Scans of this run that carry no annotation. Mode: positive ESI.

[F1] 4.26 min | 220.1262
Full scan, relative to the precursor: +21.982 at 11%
41.040,"6"
43.019,"29"
45.033,"8"
55.056,"3"
57.072,"18"
58.067,"19"
59.051,"17"
67.056,"16"
69.071,"9"
70.031,"31"
72.046,"61"
73.031,"8"
74.025,"6"
81.073,"3"
83.051,"5"
85.068,"25"
86.100,"6"
90.057,"100"
95.051,"17"
96.082,"9"
98.026,"65"
100.040,"4"
103.077,"8"
112.079,"4"
113.061,"9"
116.039,"4"
124.078,"51"
142.091,"14"
184.100,"8"
202.113,"6"

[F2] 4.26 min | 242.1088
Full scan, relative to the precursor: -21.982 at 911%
41.039,"4"
54.991,"4"
56.970,"4"
57.071,"13"
59.058,"9"
67.056,"9"
68.027,"4"
69.073,"9"
70.031,"18"
72.045,"43"
73.037,"4"
81.069,"4"
83.000,"13"
84.960,"4"
85.068,"18"
87.082,"4"
90.057,"94"
94.064,"4"
95.052,"13"
96.084,"9"
97.051,"4"
98.028,"39"
98.979,"100"
99.981,"38"
103.081,"9"
105.058,"4"
111.007,"4"
113.063,"9"
124.081,"49"
125.061,"9"
141.044,"13"
142.096,"9"
160.098,"9"
184.106,"9"
224.099,"9"
242.111,"26"

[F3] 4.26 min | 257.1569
54.989,"4"
56.964,"4"
58.067,"5"
71.952,"4"
74.097,"4"
84.997,"5"
86.101,"4"
96.080,"10"
98.978,"92"
140.071,"100"
153.177,"4"
154.940,"4"
170.089,"7"
172.069,"25"
173.009,"4"
196.952,"4"
214.958,"5"
216.060,"17"

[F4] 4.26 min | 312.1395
56.964,"11"
67.986,"3"
86.095,"5"
95.064,"3"
96.087,"3"
98.976,"20"
120.078,"3"
124.051,"5"
131.160,"3"
139.049,"5"
140.073,"8"
142.053,"11"
142.866,"5"
153.024,"5"
154.916,"3"
158.054,"3"
159.082,"3"
167.946,"3"
170.055,"100"
171.051,"3"
172.075,"3"
182.988,"5"
187.926,"3"
188.069,"11"
197.993,"3"
198.983,"29"
206.074,"3"
207.977,"3"
211.092,"5"
213.052,"3"
216.070,"3"
216.999,"3"
225.158,"5"
230.075,"5"
235.153,"3"
289.964,"5"

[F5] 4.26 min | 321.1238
45.051,"25"
56.968,"25"
86.097,"50"
97.991,"25"
104.105,"75"
132.082,"25"
139.932,"25"
142.023,"25"
156.013,"25"
170.053,"100"
171.018,"25"
171.938,"25"
172.999,"25"
174.055,"50"
197.066,"25"
208.050,"25"
210.064,"25"
223.027,"25"
229.055,"21"
230.082,"25"
230.916,"21"
231.951,"21"
235.897,"21"
238.011,"21"
238.206,"21"
238.931,"21"
258.062,"25"
260.969,"25"
262.060,"25"
267.017,"25"
273.180,"50"
275.123,"25"
277.133,"25"
290.866,"25"
293.213,"25"
312.080,"25"

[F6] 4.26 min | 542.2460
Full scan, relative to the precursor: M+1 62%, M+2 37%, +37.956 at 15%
48.039,"3"
89.959,"3"
128.100,"3"
130.095,"3"
148.010,"3"
152.034,"3"
182.901,"3"
203.043,"3"
223.132,"3"
237.038,"3"
241.287,"3"
255.297,"3"
278.942,"3"
281.889,"3"
301.232,"3"
318.082,"3"
319.121,"3"
340.037,"3"
363.080,"3"
371.681,"3"
378.053,"3"
385.059,"3"
397.672,"3"
409.894,"3"
411.144,"100"
413.079,"3"
429.089,"3"
453.493,"3"
456.155,"3"
456.332,"3"
465.450,"3"
470.179,"3"
471.063,"3"
476.656,"3"
477.168,"3"
478.243,"3"

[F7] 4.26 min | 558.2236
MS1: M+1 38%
379.098,"3"
397.123,"3"
411.159,"4"
427.127,"100"
445.143,"3"
558.230,"9"

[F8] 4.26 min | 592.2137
202.041,"7"
243.063,"7"
248.022,"7"
274.943,"7"
282.054,"7"
298.286,"7"
352.073,"7"
369.668,"7"
381.167,"7"
392.212,"7"
403.938,"7"
413.070,"7"
427.127,"96"
434.460,"7"
444.103,"7"
445.126,"7"
457.449,"6"
459.701,"7"
459.806,"6"
459.924,"6"
460.104,"6"
460.831,"7"
461.100,"100"
472.177,"7"
479.120,"20"
493.446,"7"
495.694,"7"
505.065,"13"
515.076,"7"
526.702,"7"
526.938,"7"
540.195,"7"
548.662,"7"
558.224,"20"
562.209,"7"
592.216,"20"

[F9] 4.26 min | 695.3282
126.024,"16"
318.172,"16"
381.147,"16"
402.279,"16"
413.336,"16"
427.124,"32"
451.120,"16"
461.115,"48"
471.698,"16"
474.149,"16"
479.710,"14"
480.123,"14"
484.713,"14"
486.463,"14"
487.480,"14"
487.759,"14"
488.119,"14"
491.584,"14"
496.814,"14"
497.065,"14"
497.178,"14"
497.679,"14"
504.033,"16"
504.168,"16"
519.121,"16"
534.855,"16"
547.622,"16"
549.126,"16"
564.226,"100"
564.651,"32"
592.219,"16"
598.646,"16"
600.163,"16"
632.203,"16"
658.262,"16"
687.246,"16"

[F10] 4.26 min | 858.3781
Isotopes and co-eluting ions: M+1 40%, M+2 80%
83.998,"8"
170.855,"4"
176.074,"4"
179.899,"4"
183.978,"4"
186.127,"4"
207.870,"4"
233.290,"4"
243.109,"4"
273.312,"4"
287.244,"4"
301.262,"4"
307.714,"4"
321.175,"4"
408.822,"4"
424.916,"8"
564.206,"8"
600.070,"8"
708.459,"4"
710.129,"4"
724.987,"4"
726.199,"4"
726.472,"4"
726.574,"4"
727.275,"100"
727.699,"4"
728.549,"4"
731.609,"4"
731.944,"4"
732.670,"4"
734.334,"4"
739.293,"4"
745.255,"4"
776.968,"8"
798.318,"12"
858.377,"12"

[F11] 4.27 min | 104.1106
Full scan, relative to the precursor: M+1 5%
44.051,"39"
45.037,"37"
58.068,"74"
59.076,"7"
60.084,"100"
104.111,"10"

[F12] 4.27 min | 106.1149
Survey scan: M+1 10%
44.049,"11"
45.035,"10"
47.041,"5"
58.067,"75"
59.075,"9"
60.082,"100"
104.109,"13"

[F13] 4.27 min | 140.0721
54.987,"91"
56.965,"13"
71.952,"39"
98.976,"100"

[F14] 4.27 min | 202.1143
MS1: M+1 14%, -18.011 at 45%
43.018,"9"
45.035,"9"
54.986,"13"
56.077,"4"
56.945,"4"
67.056,"17"
70.031,"9"
71.954,"17"
73.028,"9"
74.027,"4"
79.059,"9"
80.890,"4"
81.073,"4"
82.025,"4"
83.000,"4"
84.002,"4"
85.068,"9"
91.057,"17"
95.052,"9"
96.083,"4"
98.032,"9"
98.978,"46"
99.976,"4"
100.970,"17"
102.973,"9"
113.057,"4"
115.059,"4"
118.068,"91"
119.075,"73"
124.086,"9"
139.017,"9"
142.086,"9"
143.014,"9"
154.048,"9"
156.041,"100"
184.106,"9"

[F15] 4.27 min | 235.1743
56.964,"10"
58.067,"10"
58.963,"3"
59.075,"7"
60.048,"3"
70.028,"7"
72.030,"3"
81.956,"3"
90.993,"3"
92.969,"3"
98.978,"7"
102.975,"3"
104.112,"7"
108.020,"3"
111.050,"3"
117.060,"3"
118.091,"100"
119.073,"7"
121.957,"3"
141.981,"3"
152.019,"3"
155.058,"3"
156.050,"3"
163.052,"3"
164.957,"3"
165.094,"3"
168.862,"3"
170.058,"3"
171.057,"3"
171.959,"3"
172.955,"3"
177.154,"3"
178.220,"3"
180.992,"3"
182.836,"3"
206.897,"3"

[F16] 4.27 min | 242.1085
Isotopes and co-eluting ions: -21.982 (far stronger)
54.986,"3"
56.970,"3"
70.069,"3"
71.952,"3"
82.999,"5"
98.978,"100"
99.983,"27"
111.007,"3"
112.024,"3"
113.049,"3"
116.991,"5"
118.091,"5"
124.048,"3"
139.950,"3"
141.046,"8"
153.059,"5"
158.040,"3"
159.909,"2"
162.131,"2"
164.937,"2"
168.083,"2"
168.809,"2"
170.047,"3"
170.890,"2"
173.087,"2"
175.852,"2"
176.982,"2"
179.187,"2"
181.870,"2"
182.968,"2"
184.975,"2"
185.076,"2"
194.071,"3"
213.040,"3"
219.068,"3"
224.103,"5"

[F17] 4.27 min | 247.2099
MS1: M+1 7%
60.083,"4"
70.069,"3"
98.980,"4"
104.109,"100"
118.088,"4"

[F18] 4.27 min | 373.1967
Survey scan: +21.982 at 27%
60.897,"6"
70.066,"6"
79.059,"6"
104.108,"17"
112.064,"11"
124.039,"6"
138.988,"6"
159.938,"6"
174.098,"6"
182.079,"6"
184.089,"100"
186.012,"6"
194.077,"11"
196.964,"6"
199.987,"6"
200.940,"6"
202.095,"11"
206.040,"6"
210.019,"6"
212.979,"6"
214.115,"6"
214.965,"6"
218.954,"11"
220.053,"6"
242.096,"95"
243.133,"11"
244.022,"17"
253.115,"6"
256.966,"6"
260.109,"6"
270.060,"11"
279.081,"11"
290.050,"11"
313.072,"11"
325.175,"17"
355.181,"11"

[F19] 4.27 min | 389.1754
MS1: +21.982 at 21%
128.007,"5"
200.065,"14"
210.054,"3"
240.064,"9"
258.073,"100"
276.089,"4"

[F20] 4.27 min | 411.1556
60.024,"9"
61.084,"9"
78.011,"9"
86.098,"9"
89.120,"9"
92.009,"9"
98.918,"9"
104.107,"26"
128.000,"9"
159.027,"9"
186.100,"9"
214.063,"9"
214.958,"17"
215.957,"9"
222.048,"9"
232.037,"9"
238.011,"9"
239.009,"17"
240.066,"9"
246.138,"9"
250.043,"17"
258.078,"69"
261.253,"9"
262.051,"9"
266.256,"9"
280.059,"62"
281.087,"93"
298.070,"17"
312.076,"17"
328.052,"35"
329.056,"35"
337.084,"17"
363.147,"26"
369.109,"17"
393.148,"44"
411.151,"100"

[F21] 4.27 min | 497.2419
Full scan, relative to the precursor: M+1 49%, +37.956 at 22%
74.059,"20"
104.111,"40"
120.083,"100"
172.846,"20"
185.107,"60"
196.205,"40"
201.766,"20"
203.112,"60"
216.244,"20"
221.115,"100"
227.266,"20"
231.104,"60"
237.017,"20"
249.139,"40"
252.056,"20"
256.961,"20"
259.120,"100"
271.089,"20"
274.887,"20"
277.124,"80"
280.040,"20"
283.333,"20"
300.258,"20"
306.150,"20"
317.061,"20"
329.054,"20"
332.174,"60"
334.175,"20"
348.407,"20"
350.188,"60"
355.976,"20"
360.183,"20"
393.146,"40"
456.083,"40"
461.242,"60"
479.234,"40"

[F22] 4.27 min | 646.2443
132.108,"3"
154.051,"5"
155.890,"3"
164.966,"3"
181.090,"3"
185.091,"3"
203.102,"3"
205.847,"3"
210.019,"3"
220.741,"3"
221.103,"3"
231.104,"3"
233.911,"3"
244.092,"3"
256.729,"3"
259.122,"3"
290.852,"3"
296.311,"3"
301.767,"3"
323.075,"3"
332.176,"3"
376.263,"3"
378.177,"3"
383.260,"3"
418.053,"3"
427.993,"3"
460.322,"3"
461.224,"8"
476.334,"3"
482.084,"3"
485.131,"3"
488.309,"3"
497.134,"3"
515.137,"100"
607.897,"5"
646.235,"13"

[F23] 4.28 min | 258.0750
44.017,"2"
55.982,"4"
60.083,"2"
71.953,"2"
79.050,"2"
83.010,"2"
83.979,"6"
89.114,"2"
96.997,"2"
98.046,"2"
98.978,"100"
99.984,"10"
109.995,"2"
112.916,"2"
116.988,"2"
123.059,"2"
128.010,"63"
129.923,"4"
138.000,"4"
139.049,"4"
140.073,"2"
141.081,"2"
146.020,"2"
155.030,"2"
156.002,"10"
157.022,"2"
158.052,"4"
167.994,"2"
169.017,"2"
170.053,"2"
184.003,"4"
192.041,"4"
200.067,"8"
210.058,"10"
240.062,"4"
258.076,"6"

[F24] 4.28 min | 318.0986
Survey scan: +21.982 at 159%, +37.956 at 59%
56.966,"4"
60.079,"4"
86.099,"17"
98.976,"9"
100.966,"4"
124.036,"4"
128.002,"64"
133.840,"4"
137.987,"13"
143.060,"4"
147.993,"4"
150.841,"4"
155.016,"4"
156.004,"13"
158.013,"4"
159.013,"4"
160.126,"4"
170.062,"9"
173.046,"4"
174.170,"4"
176.033,"4"
183.992,"9"
186.049,"9"
187.054,"9"
187.156,"4"
196.052,"9"
200.063,"49"
210.050,"9"
214.967,"4"
218.079,"4"
220.032,"4"
228.063,"9"
232.114,"4"
236.087,"4"
240.069,"9"
258.076,"100"

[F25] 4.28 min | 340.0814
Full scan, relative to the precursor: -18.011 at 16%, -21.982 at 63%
86.098,"53"
89.062,"13"
98.978,"53"
103.042,"13"
104.104,"13"
118.855,"13"
128.005,"27"
132.101,"40"
140.921,"13"
162.955,"13"
163.097,"13"
170.049,"13"
170.978,"13"
171.973,"13"
176.076,"13"
177.983,"13"
187.041,"13"
190.020,"13"
195.205,"13"
200.063,"27"
204.016,"13"
210.019,"13"
222.048,"40"
223.996,"40"
226.961,"27"
232.041,"27"
235.835,"13"
238.004,"27"
240.995,"66"
250.038,"79"
256.970,"53"
257.978,"100"
262.048,"40"
280.056,"88"
292.050,"40"
298.070,"27"

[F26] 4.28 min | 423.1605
53.932,"5"
72.954,"5"
81.909,"5"
140.067,"5"
153.835,"5"
156.983,"5"
160.915,"5"
194.981,"5"
200.075,"11"
210.054,"5"
214.969,"5"
220.253,"5"
241.001,"5"
248.725,"5"
250.027,"11"
256.975,"5"
258.073,"100"
259.733,"5"
276.075,"11"
276.857,"5"
279.769,"5"
280.026,"5"
280.849,"5"
281.922,"5"
301.857,"5"
309.351,"5"
317.123,"5"
317.356,"5"
320.222,"5"
336.259,"5"
337.115,"5"
344.384,"5"
362.117,"5"
363.008,"5"
370.912,"5"
406.125,"5"

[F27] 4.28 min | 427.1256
65.076,"20"
104.108,"60"
105.114,"40"
174.981,"20"
177.845,"20"
185.828,"20"
195.224,"20"
212.991,"20"
214.967,"20"
231.049,"20"
240.012,"20"
240.267,"20"
258.076,"40"
259.860,"20"
262.060,"20"
271.149,"20"
273.024,"20"
276.084,"20"
279.694,"20"
295.982,"20"
297.059,"20"
306.052,"20"
310.060,"17"
325.040,"20"
328.052,"100"
341.968,"20"
342.129,"20"
346.058,"40"
367.165,"20"
368.019,"20"
369.095,"40"
379.098,"80"
386.180,"20"
397.093,"20"
402.714,"20"
409.116,"20"

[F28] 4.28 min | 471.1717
84.055,"8"
116.015,"8"
126.093,"8"
209.218,"8"
244.015,"8"
281.085,"8"
297.047,"8"
298.359,"7"
299.367,"7"
300.287,"7"
300.752,"7"
309.076,"8"
314.030,"8"
328.065,"8"
340.066,"31"
350.035,"8"
357.067,"7"
358.111,"7"
359.136,"7"
360.106,"7"
362.213,"7"
362.341,"7"
363.126,"16"
365.411,"7"
367.003,"7"
371.009,"7"
381.139,"8"
402.254,"8"
411.136,"100"
412.054,"8"
417.125,"8"
426.665,"8"
429.162,"8"
430.150,"8"
459.394,"8"
461.858,"8"

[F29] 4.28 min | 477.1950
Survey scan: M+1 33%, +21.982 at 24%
113.948,"5"
130.053,"2"
184.085,"2"
196.235,"2"
200.057,"2"
214.950,"5"
258.071,"92"
271.202,"2"
276.084,"12"
284.699,"2"
286.176,"2"
287.776,"2"
289.825,"2"
329.125,"5"
337.164,"5"
346.042,"7"
347.120,"13"
351.288,"2"
351.978,"2"
357.035,"5"
360.151,"2"
361.147,"2"
364.423,"2"
373.091,"2"
388.151,"5"
392.099,"5"
397.847,"2"
402.093,"2"
410.108,"5"
411.156,"7"
417.134,"12"
429.174,"5"
436.123,"7"
441.185,"5"
459.180,"35"
477.196,"100"

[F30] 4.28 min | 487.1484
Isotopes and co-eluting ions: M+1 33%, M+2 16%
236.089,"6"
258.073,"4"
329.051,"6"
356.048,"13"
379.104,"13"
397.110,"12"
405.748,"4"
409.116,"4"
427.124,"100"
452.008,"4"
477.205,"4"

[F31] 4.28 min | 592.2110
116.035,"5"
140.075,"5"
152.059,"2"
155.044,"2"
157.962,"2"
169.947,"2"
175.124,"2"
175.225,"2"
197.234,"5"
197.926,"2"
198.179,"2"
226.934,"2"
231.994,"2"
241.180,"2"
305.204,"2"
306.005,"2"
321.165,"5"
336.163,"2"
352.382,"2"
359.034,"2"
360.164,"2"
361.887,"2"
367.879,"2"
427.130,"30"
438.738,"2"
439.917,"5"
444.127,"2"
452.061,"2"
461.106,"100"
463.508,"2"
464.510,"2"
479.117,"5"
487.691,"7"
561.173,"5"
574.195,"5"
592.210,"12"

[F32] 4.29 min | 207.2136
58.066,"3"
60.083,"6"
84.001,"3"
104.109,"100"

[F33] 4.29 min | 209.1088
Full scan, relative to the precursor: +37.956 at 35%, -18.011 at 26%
45.036,"22"
59.050,"15"
60.082,"15"
60.893,"7"
62.065,"7"
69.095,"7"
74.933,"7"
76.892,"7"
82.982,"7"
84.994,"22"
94.067,"15"
95.059,"7"
98.965,"7"
101.001,"7"
103.047,"7"
104.111,"100"
105.116,"29"
106.117,"22"
118.068,"7"
120.055,"7"
126.017,"7"
128.029,"7"
130.164,"7"
132.053,"7"
134.161,"7"
137.085,"7"
138.124,"7"
140.136,"15"
141.879,"7"
142.829,"7"
149.024,"7"
152.048,"7"
152.937,"7"
154.947,"15"
180.163,"15"
194.163,"15"

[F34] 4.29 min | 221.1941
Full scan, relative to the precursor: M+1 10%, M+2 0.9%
60.082,"4"
104.109,"100"

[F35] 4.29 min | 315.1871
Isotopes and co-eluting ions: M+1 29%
60.082,"4"
104.111,"100"
256.977,"3"

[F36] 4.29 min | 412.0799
43.933,"4"
75.979,"4"
87.044,"4"
104.109,"11"
132.101,"4"
170.053,"4"
172.959,"4"
184.948,"4"
214.961,"4"
216.980,"4"
240.010,"4"
257.832,"4"
258.076,"15"
268.024,"9"
272.982,"4"
282.106,"4"
286.038,"100"
297.081,"4"
304.049,"7"
310.073,"4"
312.078,"4"
313.084,"4"
329.059,"5"
330.056,"9"
348.050,"4"
350.032,"4"
353.086,"4"
364.131,"4"
371.099,"9"

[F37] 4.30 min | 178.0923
44.059,"21"
51.903,"25"
67.044,"25"
68.053,"25"
72.999,"25"
82.117,"21"
82.948,"21"
90.981,"25"
101.940,"25"
115.059,"25"
119.088,"25"
124.997,"21"
130.071,"21"
131.916,"21"
132.088,"100"
132.990,"21"
134.102,"25"
134.840,"21"
134.978,"21"
140.908,"21"
141.140,"21"
143.186,"21"
144.083,"21"
144.849,"21"
149.029,"21"
149.197,"21"
150.060,"25"
150.969,"25"
154.130,"21"
155.122,"25"
156.006,"21"
157.948,"25"
159.128,"21"
160.087,"25"
161.091,"25"
163.110,"21"

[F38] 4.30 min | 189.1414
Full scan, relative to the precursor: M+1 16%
60.058,"10"
70.068,"100"
98.979,"4"
106.968,"16"
119.072,"4"
130.090,"4"
160.082,"4"

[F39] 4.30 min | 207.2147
60.082,"8"
104.109,"100"

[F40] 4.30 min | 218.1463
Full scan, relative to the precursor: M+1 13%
57.035,"5"
60.083,"6"
85.030,"100"
144.102,"2"

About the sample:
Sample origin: Homo sapiens
Mass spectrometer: ABI Sciex 6600 TripleTOF
Genotype: wild type
Material: breast cancer cells
Strain: MCF-7
Run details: chromatography: Reversed phase; ACQUITY UPLC BEH Amide (100 x 2.1mm,1.7um)
Study: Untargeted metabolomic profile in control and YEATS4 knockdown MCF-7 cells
